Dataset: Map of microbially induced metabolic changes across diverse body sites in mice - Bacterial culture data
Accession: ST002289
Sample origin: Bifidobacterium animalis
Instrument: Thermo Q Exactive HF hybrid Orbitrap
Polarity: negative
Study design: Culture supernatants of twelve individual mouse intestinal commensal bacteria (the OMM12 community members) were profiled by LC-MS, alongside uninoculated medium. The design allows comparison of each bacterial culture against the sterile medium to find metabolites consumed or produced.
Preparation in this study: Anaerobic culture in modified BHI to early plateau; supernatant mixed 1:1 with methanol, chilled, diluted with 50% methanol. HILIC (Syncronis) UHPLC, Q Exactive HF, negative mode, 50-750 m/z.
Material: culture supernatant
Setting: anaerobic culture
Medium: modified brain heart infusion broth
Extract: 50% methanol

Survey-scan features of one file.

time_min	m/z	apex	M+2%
3.27	235.819	2.5e4	-
3.27	117.924	2.2e4	-
3.27	128.928	1.6e4	-
3.27	245.847	1.6e4	-
3.27	199.850	1.4e4	-
3.27	202.856	1.4e4	-
3.27	232.824	1.3e4	-
3.27	129.936	1.2e4	-
3.27	253.792	1.1e4	-
3.29	100.952	3.6e4	-
3.29	146.927	2.5e4	-
3.29	115.943	2.0e4	-
3.29	182.988	1.8e4	-
3.29	299.729	1.6e4	-
3.29	144.955	1.4e4	-
3.29	144.890	1.2e4	-
3.29	498.781	1.1e4	-
3.30	543.779	2.3e4	-
3.31	198.863	2.4e4	-
3.31	343.138	1.1e4	-
3.32	117.019	8.7e4	-
3.33	230.102	2.8e4	-
3.33	100.952	2.8e4	-
3.33	293.074	2.4e4	-
3.33	144.890	1.2e4	-
3.34	89.008	5.3e4	-
3.34	309.108	3.2e4	-
3.34	310.103	2.3e4	-
3.34	261.063	2.2e4	-
3.34	263.102	2.0e4	-
3.34	219.076	1.2e4	-
3.36	89.039	5.0e4	-
3.36	250.107	1.5e4	-
3.36	451.181	1.4e4	-
3.36	182.006	1.2e4	-
3.38	279.058	2.1e4	-
3.38	204.050	1.7e4	-
3.38	243.043	1.6e4	-
3.38	337.100	1.4e4	-
3.38	198.807	1.4e4	-
3.38	356.861	1.4e4	-
3.38	437.166	1.3e4	-
3.38	353.134	1.3e4	-
3.39	83.025	6.1e4	-
3.39	323.084	1.9e4	-
3.39	115.943	1.5e4	-
3.39	318.069	1.4e4	-
3.39	229.118	1.2e4	-
3.39	167.082	1.1e4	-
3.40	89.008	6.3e4	-
3.40	325.139	1.4e4	-
3.41	89.039	5.6e4	-
3.41	144.959	2.9e4	-
3.42	430.199	1.8e4	-
3.42	250.071	1.6e4	-
3.42	325.100	1.2e4	-
3.42	281.074	1.1e4	-
3.44	100.914	2.5e4	-
3.44	89.031	1.2e4	-
3.44	298.103	1.2e4	-
3.45	209.066	1.8e4	-
3.45	115.897	1.4e4	-
3.46	109.999	3.3e4	-
3.46	125.928	1.3e4	-
3.47	121.981	3.0e4	-
3.47	107.956	1.7e4	-
3.47	170.045	1.1e4	-
3.48	89.040	6.6e4	-
3.49	243.097	5.9e4	-
3.49	212.055	3.9e4	-
3.49	287.745	1.5e4	-
3.49	89.017	1.2e4	-
3.49	93.009	1.2e4	-
3.51	226.829	6.0e4	-
3.51	89.040	5.9e4	-
3.51	329.134	5.5e4	-
3.51	224.802	4.5e4	-
3.51	157.025	2.8e4	-
3.51	256.936	2.6e4	-
3.51	249.807	2.0e4	-
3.51	289.742	1.6e4	-
3.51	89.029	1.3e4	-
3.51	351.079	1.2e4	-
3.51	411.879	1.1e4	-
3.51	226.799	1.1e4	-
3.52	266.063	4.3e4	-
3.52	189.949	2.5e4	-
3.52	213.888	1.9e4	-
3.52	158.045	1.8e4	-
3.52	226.801	1.6e4	-
3.52	215.885	1.2e4	-
3.53	100.952	1.7e4	-
3.54	160.061	5.3e4	-
3.54	217.011	2.0e4	-
3.54	144.045	1.9e4	-
3.54	330.165	1.2e4	-
3.55	240.134	6.7e4	-
3.55	59.996	2.5e4	-
3.55	273.901	1.3e4	-
3.56	201.801	5.9e4	-
3.56	98.949	3.5e4	-
3.56	193.814	3.2e4	-
3.56	276.110	1.1e4	-
3.57	89.008	6.9e4	-
3.57	274.118	1.5e4	-
3.57	152.961	1.3e4	-
3.57	89.030	1.3e4	-
3.57	330.075	1.1e4	-
3.59	96.960	5.3e4	-
3.59	124.954	2.8e4	-
3.59	346.103	1.7e4	-
3.59	144.959	1.7e4	-
3.59	227.959	1.3e4	-
3.60	202.040	1.0e4	-
3.61	220.064	2.1e4	-
3.61	89.018	1.3e4	-
3.61	89.031	1.2e4	-
3.62	174.076	3.1e4	-
3.62	243.079	1.4e4	-
3.62	238.020	1.2e4	-
3.62	441.149	1.0e4	-
3.63	173.045	1.6e4	-
3.64	89.040	6.2e4	-
3.64	89.009	5.3e4	-
3.65	101.924	1.1e4	-
3.66	102.019	5.5e4	-
3.66	258.108	2.8e4	-
3.66	318.108	2.5e4	-
3.66	155.082	2.1e4	-
3.66	59.013	1.8e4	-
3.66	227.959	1.2e4	-
3.66	421.132	1.0e4	-
3.68	89.040	6.8e4	-
3.68	244.970	6.5e4	-
3.68	241.972	5.1e4	-
3.68	107.025	4.2e4	-
3.68	272.103	2.9e4	-
3.68	399.150	2.8e4	-
3.68	306.069	2.7e4	-
3.68	173.962	2.6e4	-
3.68	174.040	2.6e4	-
3.68	284.087	2.4e4	-
3.68	221.053	2.3e4	-
3.68	298.996	1.8e4	-
3.68	289.103	1.3e4	-
3.68	362.134	1.1e4	-
3.68	209.069	1.1e4	-
3.68	305.916	1.0e4	-
3.68	235.048	1.0e4	-
3.69	94.004	8.4e4	-
3.69	379.134	6.7e4	-
3.69	267.058	6.3e4	-
3.69	311.084	4.7e4	-
3.69	155.951	4.6e4	-
3.69	245.965	2.6e4	-
3.69	236.041	2.6e4	-
3.69	149.027	2.3e4	-
3.69	263.123	2.0e4	-
3.69	200.068	1.9e4	-
3.69	265.074	1.8e4	-
3.69	373.171	1.8e4	-
3.69	257.030	1.6e4	-
3.69	353.155	1.3e4	-
3.69	196.072	1.3e4	-
3.69	343.022	1.3e4	-
3.69	422.116	1.2e4	-
3.69	241.079	1.2e4	-
3.69	89.017	1.1e4	-
3.69	296.955	1.1e4	-
3.69	284.957	1.0e4	-
3.70	244.849	1.6e4	-
3.70	138.055	1.6e4	-
3.70	100.914	1.5e4	-
3.70	89.018	1.4e4	-
3.70	415.043	1.1e4	-
3.71	222.810	3.0e4	-
3.72	236.092	1.1e5	-
3.72	152.022	2.7e4	-
3.73	155.034	6.1e4	-
3.73	306.093	4.2e4	-
3.73	250.950	4.1e4	-
3.73	263.038	1.9e4	-
3.73	231.043	1.4e4	-
3.73	398.101	1.2e4	-
3.74	89.008	6.3e4	-
3.74	108.020	1.0e4	-
3.76	162.022	9.2e4	-
3.76	116.035	7.7e4	-
3.76	119.036	2.0e4	-
3.76	367.149	1.2e4	-
3.77	89.019	1.4e4	-
3.77	89.042	1.1e4	-
3.77	317.124	1.0e4	-
3.78	222.810	5.1e4	-
3.78	206.048	3.2e4	-
3.78	157.871	2.6e4	-
3.78	151.947	1.2e4	-
3.79	89.008	6.6e4	-
3.79	89.040	4.2e4	-
3.80	231.076	2.6e4	-
3.80	174.022	1.8e4	-
3.80	227.959	1.6e4	-
3.80	227.139	1.1e4	-
3.81	249.807	2.5e4	-
3.81	285.054	1.3e4	-
3.81	89.031	1.1e4	-
3.84	215.103	4.9e4	-
3.85	93.009	7.6e4	-
3.85	224.936	1.2e4	-
3.85	198.076	1.1e4	-
3.86	129.016	8.6e4	-
3.86	230.066	2.6e4	-
3.86	309.173	1.9e4	-
3.87	157.871	2.9e4	-
3.88	159.077	8.6e4	-
3.88	353.199	1.3e4	-
3.88	257.818	1.1e4	-
3.89	89.040	5.8e4	-
3.89	312.191	5.3e4	-
3.89	283.102	4.5e4	-
3.89	290.862	3.4e4	-
3.89	270.941	3.4e4	-
3.89	229.047	2.4e4	-
3.89	176.874	2.4e4	-
3.89	300.119	1.9e4	-
3.89	299.033	1.9e4	-
3.89	269.853	1.7e4	-
3.89	216.821	1.3e4	-
3.89	74.962	1.2e4	-
3.89	297.934	1.2e4	-
3.89	100.952	1.1e4	-
3.89	272.871	1.0e4	-
3.91	256.093	4.9e4	-
3.91	156.066	3.0e4	-
3.91	325.118	2.7e4	-
3.91	193.071	1.8e4	-
3.91	325.102	1.3e4	-
3.91	123.911	1.1e4	-
3.92	179.883	2.5e4	-
3.92	246.064	1.3e4	-
3.93	158.900	8.2e4	-
3.93	293.178	3.5e4	-
3.93	97.968	1.4e4	-
3.93	183.885	1.3e4	-
3.93	89.019	1.0e4	-
3.94	206.853	7.1e4	-
3.94	289.830	7.1e4	-
3.94	229.860	4.0e4	-
3.94	155.906	3.9e4	-
3.94	249.807	3.9e4	-
3.94	262.833	3.6e4	-
3.94	245.816	3.4e4	-
3.94	274.857	2.6e4	-
3.94	201.926	2.5e4	-
3.94	259.900	2.4e4	-
3.94	285.839	2.4e4	-
3.94	185.844	2.3e4	-
3.94	169.988	2.1e4	-
3.94	121.912	2.1e4	-
3.94	179.879	2.0e4	-
3.94	211.091	1.9e4	-
3.94	268.821	1.9e4	-
3.94	214.934	1.9e4	-
3.94	313.868	1.9e4	-
3.94	236.894	1.8e4	-
3.94	208.851	1.7e4	-
3.94	251.851	1.5e4	-
3.94	343.081	1.5e4	-
3.94	229.118	1.1e4	-
3.95	183.847	4.1e4	-
3.95	203.905	2.8e4	-
3.95	196.097	2.4e4	-
3.95	239.827	2.4e4	-
3.95	258.923	1.3e4	-
3.95	301.833	1.1e4	-
3.95	181.877	1.1e4	-
3.96	114.055	6.8e4	-
3.96	222.810	5.4e4	-
3.96	276.053	4.0e4	-
3.96	260.020	2.1e4	-
3.96	291.957	1.8e4	-
3.96	372.095	1.4e4	-
3.96	304.046	1.2e4	-
3.96	277.103	1.1e4	-
3.96	430.028	1.1e4	-
3.97	187.071	6.9e4	-
3.97	184.072	4.3e4	-
3.97	146.982	4.2e4	-
3.97	216.087	3.5e4	-
3.97	264.086	1.4e4	-
3.99	265.146	7.2e4	-
3.99	89.040	4.1e4	-
3.99	143.045	2.5e4	-
3.99	162.838	2.4e4	-
3.99	238.032	2.2e4	-
3.99	316.897	1.9e4	-
3.99	148.979	1.6e4	-
3.99	318.894	1.2e4	-
3.99	128.071	1.2e4	-
3.99	227.959	1.1e4	-
4.00	157.871	6.6e4	-
4.00	113.035	5.7e4	-
4.00	146.045	5.4e4	-
4.00	157.870	3.5e4	-
4.00	364.150	1.4e4	-
4.00	287.745	1.2e4	-
4.01	232.974	3.5e4	-
4.01	292.081	2.9e4	-
4.01	184.061	2.6e4	-
4.01	247.107	1.6e4	-
4.01	285.063	1.2e4	-
4.01	299.917	1.1e4	-
4.02	248.058	2.2e4	-
4.02	108.935	2.1e4	-
4.02	255.821	1.9e4	-
4.02	244.849	1.6e4	-
4.02	250.090	1.5e4	-
4.02	310.095	1.3e4	-
4.02	245.946	1.3e4	-
4.03	102.056	1.5e4	-
4.03	175.957	1.3e4	-
4.03	145.061	1.3e4	-
4.04	201.956	8.2e4	-
4.04	100.925	5.4e4	-
4.04	89.008	5.1e4	-
4.04	387.164	4.9e4	-
4.04	339.118	2.3e4	-
4.04	136.862	2.1e4	-
4.04	213.888	1.8e4	-
4.04	246.846	1.6e4	-
4.04	257.818	1.5e4	-
4.04	320.123	1.4e4	-
4.06	61.988	9.9e4	-
4.06	210.076	5.6e4	-
4.06	113.060	3.5e4	-
4.06	257.113	3.5e4	-
4.06	219.076	2.4e4	-
4.06	178.919	2.4e4	-
4.06	292.092	1.7e4	-
4.06	275.064	1.5e4	-
4.06	139.051	1.2e4	-
4.07	183.040	3.7e4	-
4.07	89.008	2.1e4	-
4.07	172.985	2.1e4	-
4.07	352.150	1.8e4	-
4.07	314.171	1.5e4	-
4.08	244.081	2.7e4	-
4.08	314.134	1.3e4	-
4.09	201.087	3.5e4	-
4.09	107.025	3.4e4	-
4.09	387.139	2.5e4	-
4.09	215.066	1.2e4	-
4.10	121.051	1.8e4	-
4.11	249.807	8.1e4	-
4.12	168.066	3.1e4	-
4.12	226.799	2.9e4	-
4.12	188.055	2.5e4	-
4.12	439.218	1.7e4	-
4.12	439.254	1.6e4	-
4.12	230.951	1.3e4	-
4.12	242.854	1.0e4	-
4.13	212.038	6.3e4	-
4.13	421.144	5.6e4	-
4.13	226.829	4.3e4	-
4.13	198.022	3.5e4	-
4.13	309.173	1.8e4	-
4.13	309.069	1.4e4	-
4.13	181.881	1.4e4	-
4.13	158.014	1.1e4	-
4.15	182.873	6.4e4	-
4.15	222.076	6.0e4	-
4.15	132.900	3.1e4	-
4.15	137.891	2.0e4	-
4.15	482.113	1.4e4	-
4.15	378.084	1.3e4	-
4.15	278.827	1.1e4	-
4.16	229.951	9.0e4	-
4.16	295.065	5.9e4	-
4.16	402.138	2.2e4	-
4.17	89.040	4.9e4	-
4.17	213.087	4.0e4	-
4.17	293.178	3.0e4	-
4.17	159.896	2.5e4	-
4.17	197.092	2.4e4	-
4.17	181.881	1.8e4	-
4.17	362.902	1.5e4	-
4.17	230.066	1.5e4	-
4.17	182.990	1.2e4	-
4.17	311.133	1.2e4	-
4.17	353.198	1.1e4	-
4.17	178.924	1.1e4	-
4.18	241.972	6.7e4	-
4.18	135.894	6.7e4	-
4.18	390.868	2.5e4	-
4.18	212.055	2.3e4	-
4.18	215.103	1.6e4	-
4.18	243.014	1.4e4	-
4.18	215.090	1.3e4	-
4.18	282.082	1.2e4	-
4.18	377.155	1.1e4	-
